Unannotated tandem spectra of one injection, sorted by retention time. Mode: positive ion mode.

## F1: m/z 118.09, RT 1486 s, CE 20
118.09/100

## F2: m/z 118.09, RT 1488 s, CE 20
118.09/100

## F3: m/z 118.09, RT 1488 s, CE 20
118.09/100

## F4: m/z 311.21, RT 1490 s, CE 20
311.21/100

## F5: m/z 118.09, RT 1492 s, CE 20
118.09/100

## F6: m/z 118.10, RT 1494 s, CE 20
118.09/100

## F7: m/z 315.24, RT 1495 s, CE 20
315.24/100

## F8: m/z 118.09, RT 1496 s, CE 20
118.09/100

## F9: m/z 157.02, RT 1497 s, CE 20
98.98/100

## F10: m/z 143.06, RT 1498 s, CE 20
83.03/100

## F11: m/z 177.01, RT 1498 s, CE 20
118.09/100

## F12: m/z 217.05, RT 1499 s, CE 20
98.98/100
116.99/36

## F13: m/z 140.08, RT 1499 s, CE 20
83.03/100

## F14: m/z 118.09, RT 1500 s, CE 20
118.09/100

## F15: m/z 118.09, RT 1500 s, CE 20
118.09/100

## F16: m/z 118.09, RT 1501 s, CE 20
118.09/100

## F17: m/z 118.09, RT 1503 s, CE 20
118.09/100

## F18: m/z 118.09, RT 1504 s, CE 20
118.09/100

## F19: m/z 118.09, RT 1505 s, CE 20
118.09/100
72.08/71

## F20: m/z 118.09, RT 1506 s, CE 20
118.09/100

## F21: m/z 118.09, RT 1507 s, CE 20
118.09/100

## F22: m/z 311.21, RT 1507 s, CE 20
311.21/100

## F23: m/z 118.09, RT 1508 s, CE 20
118.09/100

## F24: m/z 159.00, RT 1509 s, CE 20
98.98/100

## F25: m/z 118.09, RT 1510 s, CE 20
118.09/100

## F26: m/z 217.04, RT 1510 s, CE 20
98.98/100
116.99/35

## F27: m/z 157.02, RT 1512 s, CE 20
98.98/100

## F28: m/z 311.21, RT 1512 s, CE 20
311.21/100

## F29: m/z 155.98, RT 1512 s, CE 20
98.98/100

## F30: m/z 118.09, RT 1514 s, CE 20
118.09/100

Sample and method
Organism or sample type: Homo sapiens
Acquired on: Bruker Impact II QqTOF
Preparation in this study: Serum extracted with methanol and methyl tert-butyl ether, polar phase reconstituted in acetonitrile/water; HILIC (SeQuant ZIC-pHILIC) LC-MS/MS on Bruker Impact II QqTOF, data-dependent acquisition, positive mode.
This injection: clinical group: compensated NAFLD-related cirrhosis; method: HILIC; SeQuant ZIC-pHILIC Column; Bruker Impact II QqTOF; material: serum; chromatography: HILIC; SeQuant ZIC-pHILIC Column
Project: Cirrhosis-related metabolomics study
